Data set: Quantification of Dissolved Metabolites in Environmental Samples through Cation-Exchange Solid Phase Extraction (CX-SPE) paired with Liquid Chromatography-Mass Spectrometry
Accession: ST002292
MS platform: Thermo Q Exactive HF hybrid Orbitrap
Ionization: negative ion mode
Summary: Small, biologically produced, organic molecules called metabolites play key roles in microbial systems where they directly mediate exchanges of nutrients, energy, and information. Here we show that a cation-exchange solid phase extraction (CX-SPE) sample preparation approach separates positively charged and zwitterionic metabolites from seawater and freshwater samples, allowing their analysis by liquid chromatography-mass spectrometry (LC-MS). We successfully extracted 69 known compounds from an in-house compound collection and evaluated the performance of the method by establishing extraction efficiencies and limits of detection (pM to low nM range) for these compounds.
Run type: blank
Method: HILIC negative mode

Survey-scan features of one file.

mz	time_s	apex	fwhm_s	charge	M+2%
147.067	18	5.5e5	6	-	-
110.035	18	5.3e5	6	-	-
150.067	18	5.0e5	6	1	-
157.051	18	4.9e5	6	-	-
159.067	18	4.9e5	6	-	-
122.035	18	4.4e5	7	-	-
124.051	18	4.1e5	11	-	-
186.078	18	3.9e5	10	-	-
175.062	18	3.3e5	8	-	-
107.024	18	3.0e5	12	-	-
108.056	18	2.9e5	7	-	-
162.067	18	2.9e5	10	-	-
146.072	18	2.9e5	10	-	-
156.012	25	8.4e6	119	-	-
61.987	25	2.8e6	18	-	-
283.265	25	1.4e6	564	-	-
210.059	25	5.1e5	12	1	-
249.977	25	4.4e5	496	-	-
141.000	25	2.8e5	16	-	-
205.160	26	5.2e5	513	-	-
100.985	26	3.7e5	94	-	-
336.328	26	3.0e5	388	-	-
73.028	26	2.9e5	178	-	-
61.001	29	5.3e5	28	-	-
96.976	36	3.5e5	42	-	-
120.056	38	8.0e5	15	-	-
105.045	38	6.3e5	13	-	-
159.067	38	4.0e5	8	-	-
122.035	38	3.6e5	11	-	-
91.029	39	1.4e6	17	-	-
132.056	39	1.2e6	13	-	-
145.051	39	8.3e5	9	-	-
107.043	39	6.5e5	7	1	-
86.024	39	6.1e5	62	-	-
130.040	39	6.1e5	13	-	-
82.029	39	5.7e5	12	-	-
148.051	39	5.7e5	8	1	-
163.062	39	4.6e5	13	1	-
186.078	39	4.2e5	11	-	-
95.024	39	3.9e5	13	-	-
177.078	39	3.2e5	12	-	-
138.066	39	3.2e5	9	-	-
135.944	45	6.1e5	42	-	-
139.006	45	4.2e5	104	-	-
96.976	52	3.0e5	6	-	-
90.009	54	3.3e5	5	-	-
122.035	54	2.9e5	10	-	-
61.987	55	2.2e6	16	-	-
106.040	62	1.2e7	4	1	-
107.035	62	1.7e6	4	-	-
65.013	62	1.3e6	4	-	-
92.024	62	9.5e5	4	-	-
145.051	62	7.2e5	4	1	-
121.051	62	5.9e5	4	-	-
131.035	62	4.9e5	4	-	-
118.040	62	4.2e5	4	-	-
122.035	62	3.6e5	4	-	-
66.009	62	3.3e5	4	-	-
111.055	62	3.2e5	4	-	-
186.078	63	3.3e5	4	-	-
61.987	72	2.1e6	4	-	-
96.976	74	3.5e5	23	-	-
96.976	80	3.6e5	4	-	-
107.035	82	1.6e6	13	-	-
109.040	82	1.3e6	5	-	-
120.056	82	7.6e5	14	-	-
145.051	82	7.2e5	11	-	-
107.043	82	6.1e5	12	-	-
105.045	82	5.5e5	14	-	-
157.051	82	4.1e5	12	-	-
147.067	82	3.9e5	14	-	-
159.067	82	3.4e5	14	1	-
239.067	83	2.1e6	8	1	2
132.056	83	1.1e6	11	-	-
130.040	83	5.7e5	12	-	-
131.035	83	4.9e5	10	-	-
148.051	83	4.4e5	12	-	-
134.035	83	4.2e5	13	-	-
118.040	83	3.6e5	12	-	-
186.078	83	3.0e5	14	-	-
122.035	83	2.9e5	8	-	-
238.072	84	5.4e5	7	-	-
61.987	85	2.2e6	15	-	-
222.077	85	1.2e6	6	1	-
199.170	87	1.2e6	9	1	-
255.026	88	5.0e5	7	1	-
210.041	88	3.6e5	7	-	-
255.103	90	6.2e5	7	1	-
185.154	90	4.7e5	7	1	-
281.151	91	3.1e5	7	1	-
171.138	92	4.4e6	8	1	-
253.087	93	8.0e5	7	1	-
173.118	93	4.1e5	7	-	-
213.149	93	2.9e5	7	-	-
157.123	94	1.9e7	6	1	-
298.055	94	2.2e6	6	1	6
65.013	94	1.1e6	7	-	-
66.009	94	3.4e5	4	-	-
90.009	94	3.2e5	8	-	-
194.082	96	1.6e6	9	1	-
202.108	96	7.8e5	6	-	-
75.008	96	6.3e5	72	-	-
61.001	96	5.3e5	12	-	-
212.075	97	2.6e8	11	1	4
227.038	97	3.4e6	6	1	4
61.987	97	3.0e6	10	-	-
135.944	97	5.7e5	51	-	-
96.976	97	4.1e5	32	-	-
182.009	97	3.3e5	8	-	-
61.995	98	6.5e6	299	-	-
62.996	98	4.9e6	1283	-	-
141.000	98	7.1e5	9	-	-
61.000	98	7.0e5	16	-	-
177.092	98	4.3e5	6	-	-
215.165	98	2.8e5	7	-	-
143.107	99	2.0e7	6	1	-
198.059	100	3.3e5	8	-	-
210.041	101	4.2e6	6	1	-
61.987	101	3.1e6	22	-	-
213.023	101	1.4e6	7	1	-
183.004	101	9.2e5	7	-	-
114.935	101	4.3e5	85	-	-
106.040	102	1.6e7	7	1	1
91.029	102	1.6e6	19	1	-
165.040	102	1.4e6	7	-	-
92.024	102	1.1e6	12	-	-
120.056	102	9.4e5	4	-	-
121.051	102	8.2e5	4	-	-
130.040	102	7.5e5	13	-	-
136.051	102	7.2e5	4	-	-
163.062	102	6.8e5	4	-	-
131.035	102	6.4e5	10	-	-
133.051	102	6.2e5	21	-	-
123.055	102	5.8e5	19	-	-
148.051	102	5.6e5	14	-	-
147.067	102	5.3e5	4	-	-
150.067	102	5.2e5	7	-	-
118.040	102	5.1e5	28	-	-
157.051	102	4.9e5	21	-	-
186.078	102	4.7e5	4	-	-
122.035	102	4.6e5	3	-	-
110.035	102	4.6e5	11	-	-
159.067	102	4.5e5	26	-	-
111.055	102	3.6e5	4	-	-
96.056	102	3.5e5	10	-	-
177.078	102	3.1e5	4	-	-
146.071	102	3.0e5	4	-	-
107.024	102	3.0e5	13	-	-
172.062	102	3.0e5	4	-	-
149.046	102	2.9e5	4	-	-
198.078	102	2.9e5	13	-	-
163.076	102	2.9e5	6	-	-
228.070	103	4.1e5	13	1	-
241.018	105	5.1e5	7	1	-
100.985	105	2.9e5	13	-	-
129.091	106	9.7e6	5	1	-
215.002	106	5.8e5	7	1	-
109.040	108	1.9e6	18	1	-
145.051	108	8.4e5	26	-	-
68.013	108	6.1e5	12	-	-
95.024	108	3.6e5	7	-	-
175.062	108	3.2e5	12	-	-
123.067	108	2.9e5	6	-	-
93.008	108	2.8e5	17	-	-
171.102	108	7.3e5	14	1	-
201.981	108	5.9e5	6	-	-
173.118	109	1.1e6	6	1	-
145.086	109	5.5e5	6	1	-
181.991	110	8.1e6	6	1	4
149.060	113	5.8e5	7	1	-
152.035	113	3.8e5	7	-	-
112.985	115	1.3e6	6	-	-
230.013	117	1.1e6	6	1	-
117.091	117	6.5e5	6	-	-
284.268	117	3.1e5	440	-	-
184.991	117	2.9e5	7	-	-
165.055	119	5.1e6	6	-	-
96.976	119	4.2e5	11	-	-
166.014	120	9.0e5	8	1	-
149.076	120	3.6e5	6	-	-
199.007	121	9.7e7	5	1	4
115.075	121	4.2e7	6	1	-
237.077	121	7.5e5	6	1	-
135.044	121	6.5e5	6	-	-
183.102	121	4.0e5	6	-	-
220.989	121	3.1e5	7	-	-
410.095	121	3.0e5	5	-	-
93.033	122	5.9e5	9	-	-
137.024	122	5.8e5	6	-	-
180.033	123	9.7e5	6	1	5
215.002	123	7.2e5	7	1	-
168.030	123	3.8e5	6	-	-
159.102	124	1.7e6	6	1	-
138.019	124	7.3e6	6	1	-
135.944	124	4.9e5	217	-	-
182.012	125	3.9e5	5	-	-
239.002	125	3.4e5	6	-	-
131.070	127	3.0e5	7	-	-
184.991	129	3.7e7	7	1	4
61.987	129	2.3e6	13	-	-
